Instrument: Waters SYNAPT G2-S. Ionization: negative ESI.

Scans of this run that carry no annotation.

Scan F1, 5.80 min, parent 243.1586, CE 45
{54.0315, 46}
{59.9963, 34}
{62.9306, 48}
{63.9254, 30}
{64.0559, 34}
{70.9845, 52}
{71.9604, 38}
{76.0178, 42}
{78.0943, 62}
{81.9525, 100}
{91.9527, 34}
{93.1121, 38}
{102.8625, 52}
{117.8449, 30}
{132.9509, 44}
{134.0354, 30}
{143.0573, 56}
{148.8972, 54}
{155.1476, 32}
{161.7990, 42}
{161.9971, 52}
{162.1027, 38}
{164.1543, 48}
{164.8190, 54}
{164.8864, 66}
{167.0472, 32}
{175.0704, 32}
{180.1684, 42}
{189.8259, 32}
{189.8549, 54}
{196.8611, 52}
{209.8417, 58}
{209.9059, 34}
{223.0473, 46}
{234.0903, 32}
{234.8327, 36}

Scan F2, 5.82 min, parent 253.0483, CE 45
{65.0053, 30}
{91.0200, 46}
{104.0255, 22}
{114.9917, 29}
{132.0193, 32}
{132.9043, 22}
{133.0315, 32}
{158.0379, 29}
{163.0025, 35}
{164.9061, 27}
{167.0480, 81}
{171.0452, 30}
{195.0406, 40}
{195.0459, 100}
{211.0488, 64}
{223.0354, 28}
{223.0421, 55}
{224.0437, 27}

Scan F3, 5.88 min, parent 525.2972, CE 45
{79.9577, 32}
{95.0503, 43}
{101.0393, 29}
{106.9815, 48}
{108.0195, 45}
{124.0079, 100}
{134.0363, 57}
{137.0246, 45}
{142.0904, 35}
{145.0378, 29}
{147.0447, 43}
{151.0386, 47}
{153.0165, 33}
{159.0432, 29}
{161.0199, 36}
{162.0299, 49}
{163.0397, 83}
{165.0533, 63}
{175.0398, 37}
{176.0449, 31}
{179.0323, 41}
{185.0637, 34}
{189.0540, 38}
{191.0325, 59}
{193.0482, 30}
{199.0747, 38}
{200.0079, 31}
{203.1085, 36}
{204.1122, 29}
{213.1237, 35}
{240.0613, 37}
{243.1688, 60}
{245.1564, 40}
{285.1407, 40}
{366.3148, 40}
{378.8107, 32}

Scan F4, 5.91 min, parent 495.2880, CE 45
{81.0722, 20}
{83.0490, 32}
{95.0483, 24}
{96.9611, 26}
{115.0759, 28}
{129.1022, 20}
{147.0848, 21}
{158.0547, 21}
{158.0616, 22}
{158.0722, 26}
{161.0593, 21}
{166.0818, 21}
{174.1005, 25}
{177.0925, 23}
{185.0966, 23}
{193.0828, 21}
{199.1104, 25}
{201.1277, 80}
{202.1008, 20}
{202.1301, 25}
{211.0720, 20}
{211.1098, 30}
{213.0889, 27}
{213.1265, 37}
{215.0119, 20}
{220.0999, 28}
{221.0801, 31}
{227.1433, 61}
{229.0497, 25}
{229.1221, 100}
{245.1519, 89}
{247.0964, 22}
{255.1378, 20}
{255.9572, 41}
{347.9997, 20}
{379.1574, 20}

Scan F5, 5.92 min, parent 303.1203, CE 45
{83.0127, 52}
{92.0232, 26}
{96.9590, 55}
{106.0689, 31}
{117.0347, 27}
{118.0286, 29}
{121.0640, 98}
{122.0397, 35}
{124.9984, 39}
{130.0355, 50}
{133.9132, 35}
{134.0371, 29}
{135.0450, 29}
{137.0244, 34}
{137.0313, 26}
{138.0312, 42}
{141.0318, 29}
{146.0487, 38}
{147.0066, 29}
{149.0587, 29}
{150.0320, 100}
{157.0274, 32}
{158.0712, 35}
{161.0241, 29}
{163.0332, 27}
{174.0446, 27}
{174.0551, 52}
{176.0510, 35}
{178.9076, 46}
{184.1000, 42}
{195.0543, 42}
{207.2329, 53}
{210.9174, 31}
{223.0403, 31}
{268.8238, 27}
{288.8875, 29}

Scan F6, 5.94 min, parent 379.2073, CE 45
{65.9989, 36}
{93.0342, 39}
{95.0487, 34}
{109.0665, 62}
{111.0455, 51}
{121.0659, 68}
{124.0088, 73}
{125.0608, 41}
{133.0672, 61}
{149.0603, 74}
{149.0972, 36}
{149.9976, 43}
{150.0324, 50}
{150.0691, 88}
{160.0528, 42}
{161.0601, 46}
{161.0969, 36}
{165.0184, 75}
{166.0630, 39}
{177.0909, 51}
{179.0343, 81}
{187.0741, 36}
{191.0704, 39}
{191.1050, 39}
{193.1234, 57}
{201.0145, 36}
{207.0603, 49}
{207.0651, 100}
{207.1390, 50}
{208.7824, 37}
{223.1151, 49}
{239.0619, 36}
{241.1182, 34}
{259.1685, 47}
{271.1700, 37}
{331.1878, 44}

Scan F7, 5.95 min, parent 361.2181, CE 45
{85.0717, 52}
{87.0451, 36}
{99.0734, 44}
{109.0275, 72}
{117.0342, 35}
{121.0300, 36}
{121.0645, 52}
{122.0355, 41}
{135.0083, 49}
{137.9995, 36}
{143.0497, 40}
{145.0290, 84}
{155.1069, 47}
{156.8980, 36}
{159.0383, 32}
{161.0963, 35}
{163.0401, 64}
{165.0555, 53}
{171.1002, 32}
{175.0371, 37}
{177.0563, 57}
{185.0534, 93}
{185.0593, 38}
{185.1189, 32}
{198.0285, 33}
{198.0710, 44}
{202.9954, 51}
{203.1010, 35}
{204.0572, 40}
{204.0791, 45}
{205.0489, 36}
{208.0922, 36}
{225.0540, 40}
{229.1215, 100}
{235.0774, 64}
{258.8634, 48}

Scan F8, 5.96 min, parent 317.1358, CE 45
{81.0332, 37}
{99.0451, 50}
{106.0425, 64}
{108.0538, 35}
{110.9932, 45}
{112.0424, 39}
{119.0501, 56}
{123.0426, 29}
{131.0489, 70}
{132.0501, 25}
{133.0649, 22}
{134.0369, 26}
{135.0457, 23}
{136.0139, 25}
{145.0647, 38}
{147.0463, 100}
{149.0609, 60}
{155.0589, 28}
{157.0656, 38}
{159.0427, 72}
{161.0602, 26}
{163.0383, 35}
{171.0486, 32}
{173.0932, 24}
{178.0608, 29}
{181.0760, 34}
{195.0493, 23}
{200.0476, 36}
{211.0385, 24}
{213.0523, 25}
{235.7449, 26}
{246.0721, 62}
{256.0362, 43}
{261.0699, 65}
{268.2771, 28}
{270.1137, 24}

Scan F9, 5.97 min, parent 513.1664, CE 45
{109.0291, 2}
{111.0445, 2}
{121.0659, 3}
{122.0370, 3}
{131.0491, 3}
{133.0665, 4}
{139.0408, 3}
{147.0445, 12}
{148.0476, 2}
{149.0591, 7}
{159.0443, 6}
{162.0315, 4}
{163.0379, 4}
{164.0468, 3}
{165.0543, 13}
{175.0392, 22}
{176.0476, 14}
{177.0546, 100}
{178.0573, 10}
{194.0572, 11}
{195.0650, 33}
{196.0688, 5}
{317.1003, 5}

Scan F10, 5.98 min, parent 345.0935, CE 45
{65.0645, 21}
{107.0528, 29}
{108.0481, 30}
{109.0286, 46}
{122.0308, 28}
{122.0463, 23}
{123.0034, 21}
{123.0451, 18}
{124.0149, 38}
{130.0432, 17}
{132.0572, 22}
{135.0095, 28}
{135.0446, 100}
{136.9874, 25}
{137.0247, 24}
{147.0415, 25}
{149.0574, 18}
{149.0974, 28}
{159.0417, 22}
{161.0583, 41}
{163.0401, 33}
{171.0456, 27}
{176.0460, 21}
{177.0559, 46}
{179.0699, 28}
{186.1019, 19}
{189.0516, 21}
{193.0850, 22}
{198.0312, 21}
{200.0301, 52}
{209.0623, 22}
{226.0588, 28}
{235.0271, 31}
{237.0220, 33}
{253.1637, 22}
{260.0762, 30}

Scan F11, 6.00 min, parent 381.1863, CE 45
{78.0136, 45}
{96.0630, 29}
{109.9998, 29}
{110.0405, 28}
{116.0523, 40}
{121.0644, 30}
{125.0597, 100}
{125.0984, 28}
{125.9547, 55}
{136.0419, 45}
{136.0869, 36}
{137.0979, 47}
{141.0553, 41}
{147.0808, 28}
{149.9939, 86}
{153.1255, 31}
{159.0454, 32}
{160.0408, 37}
{166.0233, 75}
{175.1104, 47}
{176.0427, 41}
{177.1291, 44}
{179.0716, 50}
{183.0443, 28}
{184.0515, 34}
{207.0601, 32}
{207.0674, 63}
{208.0847, 36}
{210.0325, 37}
{217.1230, 33}
{223.1093, 32}
{231.1371, 53}
{238.9987, 39}
{247.0399, 46}
{263.0782, 32}
{275.1582, 34}

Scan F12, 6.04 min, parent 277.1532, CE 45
{95.9527, 33}
{96.9589, 73}
{111.0438, 100}
{116.0509, 33}
{120.0079, 49}
{120.0224, 64}
{121.0304, 58}
{122.0583, 31}
{138.9315, 31}
{146.0264, 69}
{147.0536, 76}
{158.0394, 62}
{163.0038, 36}
{169.0684, 31}
{184.0860, 36}
{201.0500, 31}

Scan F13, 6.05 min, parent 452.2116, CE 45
{114.0572, 42}
{119.0497, 100}
{120.0527, 22}
{121.0280, 18}
{124.0408, 20}
{129.0349, 11}
{135.0456, 25}
{135.0792, 12}
{147.0448, 10}
{148.0516, 14}
{149.0332, 23}
{161.0262, 14}
{163.0360, 12}
{164.0832, 14}
{167.0351, 12}
{175.0703, 12}
{189.0744, 11}
{192.9514, 12}
{198.0560, 10}
{202.0882, 12}
{204.2264, 10}
{218.0775, 12}
{219.0956, 12}
{232.0785, 11}
{234.0902, 11}
{239.1141, 12}
{249.0377, 11}
{253.0938, 32}
{255.1696, 13}
{271.0598, 11}
{282.0840, 13}
{288.0756, 12}
{288.1036, 13}
{295.0981, 12}
{304.1030, 13}
{394.8476, 19}

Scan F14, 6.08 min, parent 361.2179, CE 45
{78.0127, 14}
{91.0177, 10}
{95.0485, 10}
{97.0297, 10}
{107.0499, 15}
{109.0286, 10}
{111.0451, 18}
{117.0343, 10}
{117.0670, 9}
{125.0600, 100}
{126.0623, 14}
{131.0506, 15}
{133.0306, 25}
{143.0486, 9}
{148.0500, 10}
{149.0604, 33}
{150.0652, 8}
{159.0447, 9}
{163.0023, 9}
{165.0152, 8}
{171.0781, 10}
{179.0697, 9}
{180.8164, 9}
{186.0542, 12}
{191.0724, 19}
{193.0845, 13}
{194.0886, 9}
{196.0893, 12}
{199.0466, 11}
{209.1189, 14}
{211.1344, 10}
{219.1008, 11}
{225.0512, 13}
{230.0818, 12}
{285.1826, 11}
{301.1786, 11}

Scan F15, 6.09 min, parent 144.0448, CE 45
{114.0320, 18}
{115.0416, 21}
{144.0447, 100}

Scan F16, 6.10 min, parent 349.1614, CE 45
{93.0355, 12}
{107.0168, 15}
{109.0298, 20}
{111.0448, 100}
{117.0339, 33}
{121.0296, 16}
{131.0492, 11}
{132.0218, 19}
{133.0301, 31}
{134.0315, 9}
{135.0432, 16}
{137.0231, 16}
{143.0509, 10}
{145.0654, 14}
{149.0587, 9}
{154.0432, 12}
{159.0423, 10}
{163.0765, 16}
{167.0489, 11}
{169.0301, 10}
{169.0610, 12}
{176.0107, 17}
{179.0474, 11}
{179.0700, 12}
{180.0581, 9}
{191.0698, 15}
{195.0435, 9}
{196.0509, 16}
{224.0437, 13}
{225.0529, 8}
{233.1173, 9}
{235.0387, 16}
{239.0348, 14}
{241.0502, 8}
{263.0301, 13}
{269.0428, 12}

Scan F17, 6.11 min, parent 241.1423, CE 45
{107.0369, 56}
{118.0427, 87}
{121.0593, 92}
{121.0660, 61}
{164.0837, 91}
{170.0596, 47}
{211.0386, 100}

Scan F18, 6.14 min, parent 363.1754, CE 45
{83.0504, 5}
{91.0195, 6}
{95.0138, 13}
{107.0493, 5}
{108.0227, 14}
{119.0491, 7}
{123.0069, 6}
{124.0392, 5}
{125.0610, 100}
{126.0635, 6}
{131.0505, 15}
{132.0546, 6}
{132.0593, 6}
{133.0667, 9}
{135.0438, 6}
{137.0251, 15}
{149.0251, 8}
{149.0611, 7}
{149.0937, 8}
{151.0368, 6}
{151.1127, 6}
{177.0536, 11}
{179.0366, 6}
{179.0703, 22}
{181.0693, 6}
{181.0856, 8}
{183.0687, 6}
{192.0380, 9}
{193.0851, 6}
{196.1808, 7}
{201.0540, 6}
{221.0446, 6}
{227.1405, 6}
{228.1127, 7}
{245.1522, 14}
{261.1147, 9}

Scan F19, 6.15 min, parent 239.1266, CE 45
{93.0340, 100}
{119.0528, 44}
{120.0570, 100}
{121.0632, 50}
{122.0692, 76}
{139.0533, 59}
{145.8929, 59}
{158.0375, 50}
{182.0435, 56}
{183.0428, 76}
{215.1807, 56}
{224.8079, 71}

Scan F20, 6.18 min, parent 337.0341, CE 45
{79.9597, 19}
{95.0141, 29}
{109.0287, 64}
{123.0445, 28}
{131.0399, 27}
{133.0314, 32}
{134.0370, 27}
{135.0455, 100}
{137.0211, 86}
{137.0273, 25}
{139.0526, 19}
{139.0759, 18}
{140.0586, 22}
{144.0428, 28}
{145.0638, 30}
{148.0572, 22}
{149.0253, 25}
{149.0581, 33}
{151.0040, 20}
{159.0439, 19}
{161.0240, 28}
{162.0632, 20}
{165.0554, 19}
{170.0724, 30}
{179.0717, 21}
{180.0588, 24}
{183.0458, 34}
{195.0117, 22}
{195.0436, 32}
{195.0536, 24}
{208.8535, 18}
{211.0390, 23}
{213.0525, 32}
{224.0483, 19}
{235.0404, 23}
{308.0176, 19}

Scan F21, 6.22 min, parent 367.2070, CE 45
{97.0400, 27}
{105.0341, 38}
{111.0477, 36}
{125.0993, 41}
{132.0205, 35}
{134.1255, 30}
{135.0453, 95}
{135.0792, 35}
{136.0477, 32}
{139.0546, 46}
{143.1203, 42}
{145.0661, 36}
{147.0344, 36}
{151.0019, 27}
{173.0959, 32}
{203.0933, 45}
{204.0457, 38}
{207.9827, 33}
{213.0926, 41}
{215.1424, 52}
{224.0478, 41}
{232.1803, 38}
{234.0667, 45}
{238.0725, 29}
{238.1325, 34}
{239.1422, 37}
{243.1734, 27}
{253.1566, 36}
{255.1741, 44}
{257.1509, 40}
{264.7331, 30}
{272.8993, 34}
{279.0636, 28}
{285.1846, 100}
{288.8925, 64}
{303.1953, 27}

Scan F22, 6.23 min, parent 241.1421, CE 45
{107.0506, 74}
{133.0173, 39}
{134.0267, 42}
{148.8983, 87}
{152.0078, 63}
{154.0582, 55}
{156.0602, 39}
{162.8922, 89}
{167.0506, 100}
{207.8645, 50}

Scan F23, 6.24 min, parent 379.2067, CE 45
{77.0411, 17}
{93.0347, 13}
{106.0417, 13}
{108.0553, 15}
{113.0727, 13}
{123.0060, 13}
{124.0165, 15}
{125.0610, 83}
{131.0363, 14}
{135.0284, 14}
{145.0674, 20}
{159.0810, 16}
{163.0003, 13}
{163.0408, 18}
{165.0194, 33}
{166.9052, 17}
{174.0573, 13}
{179.0689, 31}
{181.0487, 52}
{187.0707, 14}
{193.0872, 17}
{195.0458, 17}
{195.0637, 17}
{207.0654, 100}
{207.0957, 20}
{217.1613, 14}
{219.0672, 14}
{225.0082, 18}
{235.0528, 28}
{242.1654, 21}
{246.1241, 14}
{264.0435, 14}
{271.1671, 14}
{279.0888, 13}
{281.1161, 14}
{316.1973, 17}

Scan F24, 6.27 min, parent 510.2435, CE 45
{79.9573, 9}
{80.9648, 1}
{81.9531, 1}
{94.9796, 1}
{106.9803, 10}
{109.0307, 2}
{109.0651, 1}
{116.0733, 1}
{119.0510, 1}
{121.0294, 1}
{123.0450, 1}
{124.0073, 19}
{137.0248, 7}
{147.0435, 2}
{149.0614, 1}
{153.0183, 2}
{159.0455, 1}
{161.0606, 4}
{162.0653, 1}
{178.0170, 1}
{200.0454, 1}
{216.0396, 1}
{227.1410, 1}
{232.0622, 1}
{234.0797, 1}
{265.0837, 1}
{278.1050, 3}
{334.1292, 1}
{341.7168, 1}
{368.2551, 1}
{390.4301, 1}
{448.3040, 1}
{454.7778, 2}
{480.2406, 1}
{496.2666, 1}
{510.2431, 100}

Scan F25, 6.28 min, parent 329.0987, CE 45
{93.0344, 8}
{105.0349, 6}
{115.0564, 7}
{119.0507, 10}
{121.0281, 5}
{122.0363, 45}
{123.0446, 100}
{124.0496, 5}
{125.0632, 4}
{135.0081, 4}
{135.0432, 4}
{137.0244, 7}
{142.0526, 4}
{143.0473, 5}
{143.0522, 7}
{145.0278, 5}
{145.0637, 7}
{147.0490, 4}
{148.8998, 5}
{149.0231, 4}
{158.0370, 4}
{159.0437, 18}
{159.0798, 4}
{160.0491, 4}
{161.0627, 10}
{171.0434, 7}
{175.0082, 4}
{195.0409, 13}
{196.0534, 4}
{197.0974, 4}
{201.0541, 4}
{208.0495, 8}
{208.0540, 5}
{212.0434, 4}
{219.0449, 4}
{223.0393, 4}

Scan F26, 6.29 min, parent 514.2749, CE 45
{79.9565, 2}
{79.9594, 2}
{81.9538, 2}
{106.9804, 5}
{119.0480, 2}
{124.0073, 6}
{124.0112, 3}
{130.0853, 2}
{136.9919, 2}
{137.0235, 2}
{145.9809, 2}
{151.0876, 2}
{155.0169, 2}
{161.0607, 3}
{163.0757, 3}
{166.0243, 2}
{167.0717, 4}
{170.0262, 2}
{178.0171, 2}
{199.0619, 2}
{229.0827, 2}
{256.0939, 2}
{257.1584, 2}
{263.0659, 2}
{268.0330, 5}
{269.0425, 4}
{281.0534, 2}
{308.0309, 2}
{309.1398, 2}
{321.9973, 2}
{357.0603, 2}
{368.2536, 2}
{369.2555, 2}
{412.0835, 2}
{413.2916, 2}
{514.2751, 100}

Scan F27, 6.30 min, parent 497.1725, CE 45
{93.0351, 5}
{108.0208, 4}
{109.0286, 22}
{119.0496, 7}
{121.0296, 6}
{122.0370, 48}
{123.0391, 5}
{123.0448, 30}
{145.0645, 6}
{147.0449, 12}
{148.0527, 4}
{149.0599, 5}
{157.1333, 4}
{159.0448, 16}
{161.0594, 28}
{163.0752, 22}
{165.0555, 7}
{178.0637, 6}
{179.0704, 11}
{181.0828, 6}
{181.0895, 7}
{193.0868, 10}
{209.0780, 8}
{213.0519, 9}
{223.0937, 5}
{224.0474, 9}
{240.0373, 7}
{245.1136, 5}
{267.1019, 6}
{269.0425, 46}
{285.1089, 20}
{286.1135, 5}
{303.1205, 40}
{304.1240, 11}
{333.1312, 100}
{334.1338, 15}

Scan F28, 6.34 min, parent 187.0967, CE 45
{54.0775, 42}
{55.0553, 61}
{56.0068, 84}
{57.0637, 39}
{58.9665, 61}
{62.8987, 39}
{64.9574, 97}
{68.1004, 55}
{73.9248, 50}
{79.0788, 49}
{79.9306, 58}
{85.8956, 41}
{89.0071, 68}
{93.8629, 61}
{95.8951, 45}
{101.1193, 53}
{102.9338, 53}
{104.9966, 42}
{105.9508, 47}
{106.0572, 42}
{115.8602, 42}
{116.8571, 42}
{117.0250, 37}
{126.8695, 50}
{127.9994, 44}
{130.8446, 62}
{131.0567, 66}
{136.0059, 42}
{145.0597, 84}
{145.9114, 66}
{158.9353, 79}
{164.9370, 100}
{166.0337, 71}
{180.1881, 60}
{181.8443, 42}
{182.2034, 50}

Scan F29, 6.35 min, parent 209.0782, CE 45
{79.9126, 56}
{87.0907, 62}
{116.9504, 100}
{151.9621, 56}

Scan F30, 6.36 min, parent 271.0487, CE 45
{80.0518, 28}
{90.0095, 25}
{93.0351, 22}
{107.0144, 24}
{117.0347, 90}
{117.0427, 30}
{118.0365, 40}
{123.0059, 25}
{123.0345, 27}
{124.0127, 17}
{128.0266, 17}
{130.0361, 16}
{132.0204, 78}
{136.9384, 15}
{143.0472, 23}
{158.0338, 18}
{160.0465, 22}
{167.0479, 22}
{168.0506, 100}
{168.0586, 17}
{173.0214, 21}
{174.0221, 20}
{176.0532, 22}
{180.0476, 23}
{183.0383, 63}
{183.0490, 15}
{184.0510, 43}
{185.0537, 21}
{196.0462, 57}
{197.0249, 15}
{197.0546, 29}
{206.0432, 17}
{212.0411, 25}
{226.0426, 20}
{226.0557, 16}
{227.0554, 32}

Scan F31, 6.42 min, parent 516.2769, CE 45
{79.9574, 5}
{80.9649, 1}
{81.9525, 2}
{106.9810, 4}
{108.9773, 3}
{124.0078, 12}
{125.0108, 2}
{126.0037, 5}
{135.0440, 1}
{203.0799, 1}
{309.2204, 1}
{343.1690, 1}
{357.2600, 1}
{358.2624, 1}
{369.2585, 1}
{371.2812, 1}
{375.2695, 1}
{376.2704, 2}
{381.2243, 7}
{382.2251, 1}
{383.2696, 1}
{387.2670, 2}
{393.2794, 1}
{401.2803, 1}
{402.2865, 1}
{411.2693, 1}
{413.2788, 2}
{415.2655, 1}
{419.2896, 1}
{429.2735, 1}
{431.2841, 2}
{431.2919, 3}
{455.2778, 1}
{497.2729, 2}
{498.2633, 2}
{516.2770, 100}

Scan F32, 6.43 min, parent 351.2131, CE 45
{95.0488, 32}
{108.0459, 28}
{123.0062, 90}
{123.0106, 48}
{124.0166, 100}
{125.0223, 28}
{129.0601, 33}
{135.0438, 43}
{137.0230, 51}
{139.0566, 44}
{145.0992, 27}
{148.9896, 42}
{149.0607, 46}
{150.0189, 27}
{150.0600, 32}
{151.0032, 37}
{153.0243, 37}
{161.0167, 52}
{163.0403, 77}
{165.0203, 27}
{169.0644, 63}
{170.0060, 30}
{172.0743, 35}
{176.0429, 29}
{181.0615, 46}
{191.0733, 30}
{213.1279, 66}
{215.1051, 61}
{215.2524, 28}
{222.0307, 34}
{242.1689, 34}
{257.1899, 35}
{257.8716, 34}
{274.8772, 32}
{279.0786, 32}
{320.0918, 30}

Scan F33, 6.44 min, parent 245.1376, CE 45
{79.9571, 50}
{132.0208, 75}
{149.0253, 81}
{212.9876, 100}

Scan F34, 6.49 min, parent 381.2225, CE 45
{92.0268, 48}
{105.0716, 54}
{109.0296, 40}
{111.0455, 52}
{119.0489, 47}
{120.0537, 56}
{123.0465, 45}
{125.0608, 91}
{132.9283, 40}
{136.0522, 84}
{137.1648, 38}
{141.0701, 39}
{149.0239, 37}
{151.0382, 90}
{156.0575, 44}
{165.0904, 61}
{167.0873, 43}
{179.0734, 41}
{189.0546, 41}
{191.1430, 39}
{193.0639, 41}
{193.0838, 41}
{194.1201, 38}
{203.0332, 93}
{209.0560, 51}
{211.0392, 69}
{211.0739, 100}
{220.1332, 73}
{221.0791, 37}
{233.0585, 59}
{235.0744, 43}
{238.0604, 38}
{249.0521, 75}
{250.0614, 67}
{252.7275, 41}
{281.1440, 38}

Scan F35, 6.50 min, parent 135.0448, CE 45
{66.5831, 100}
{104.6529, 98}

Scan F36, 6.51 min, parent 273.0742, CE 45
{122.0254, 35}
{132.0450, 30}
{133.0292, 16}
{142.0403, 20}
{148.0214, 15}
{159.0462, 100}
{167.0511, 17}
{175.0535, 19}
{219.0433, 21}
{230.0524, 33}
{257.8709, 27}

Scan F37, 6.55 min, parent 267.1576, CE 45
{91.0170, 58}
{93.0337, 34}
{103.0516, 23}
{107.0109, 27}
{117.0349, 29}
{121.0667, 35}
{122.0380, 19}
{127.0597, 21}
{129.0347, 27}
{130.0399, 51}
{132.0219, 67}
{139.0561, 21}
{140.0458, 44}
{143.0515, 52}
{147.0083, 23}
{148.0529, 29}
{148.8204, 30}
{158.0339, 29}
{159.0399, 17}
{165.0572, 58}
{167.0518, 41}
{169.0269, 30}
{171.0418, 21}
{176.0109, 24}
{182.0354, 68}
{183.0407, 66}
{184.0796, 35}
{195.0439, 44}
{199.0389, 44}
{200.0441, 17}
{210.0295, 21}
{211.0383, 100}
{212.0514, 34}
{221.2053, 24}
{222.0666, 34}
{241.0408, 24}

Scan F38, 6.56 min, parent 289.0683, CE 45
{66.0434, 51}
{91.0546, 51}
{97.0308, 33}
{100.0311, 71}
{108.0209, 40}
{108.0545, 62}
{116.9150, 51}
{117.0349, 76}
{129.0372, 49}
{131.0426, 33}
{133.0257, 38}
{135.0768, 42}
{136.0476, 38}
{145.0299, 67}
{146.0407, 60}
{147.0455, 33}
{148.0405, 40}
{153.0658, 33}
{155.0488, 33}
{156.0857, 58}
{159.0351, 64}
{159.0467, 44}
{160.0402, 36}
{161.0380, 36}
{171.0423, 33}
{172.0491, 49}
{176.0413, 62}
{177.8001, 36}
{182.0466, 47}
{183.0329, 38}
{189.0489, 82}
{192.0462, 36}
{196.9071, 60}
{207.8566, 40}
{219.1006, 100}
{227.0769, 38}

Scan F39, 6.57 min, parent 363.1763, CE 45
{91.0210, 5}
{109.0290, 7}
{111.0444, 5}
{121.0660, 5}
{125.0603, 100}
{126.0637, 13}
{143.0865, 6}
{147.0471, 10}
{148.0186, 6}
{151.0021, 6}
{152.0088, 5}
{157.0296, 5}
{158.0370, 9}
{163.0387, 6}
{165.0559, 10}
{168.9585, 5}
{179.0700, 6}
{191.0714, 6}
{194.0463, 5}
{199.0349, 6}
{201.1274, 7}
{219.1000, 8}
{245.1513, 5}
{259.1678, 13}
{260.1716, 5}
{261.1841, 22}
{271.2100, 5}
{272.0566, 6}
{277.0561, 5}
{281.1559, 6}
{283.1722, 7}
{285.1817, 7}
{287.2001, 5}
{297.1889, 5}
{303.1902, 7}
{318.2141, 7}

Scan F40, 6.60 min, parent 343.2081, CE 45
{85.0636, 43}
{97.0291, 51}
{97.0649, 51}
{109.0299, 41}
{116.0509, 54}
{116.9528, 39}
{121.0293, 52}
{121.0648, 39}
{124.0434, 60}
{133.0289, 36}
{135.0461, 39}
{136.0160, 32}
{144.0872, 79}
{145.0293, 41}
{161.0238, 65}
{162.0700, 34}
{162.0791, 100}
{163.0363, 63}
{171.1018, 51}
{184.0529, 34}
{189.9902, 38}
{190.0409, 59}
{199.0356, 49}
{200.0518, 31}
{206.0891, 35}
{209.0589, 41}
{211.0405, 56}
{213.0510, 35}
{214.9800, 39}
{219.0060, 40}
{221.0470, 31}
{224.0798, 36}
{226.0849, 40}
{247.0712, 45}
{252.1178, 35}
{295.0934, 32}
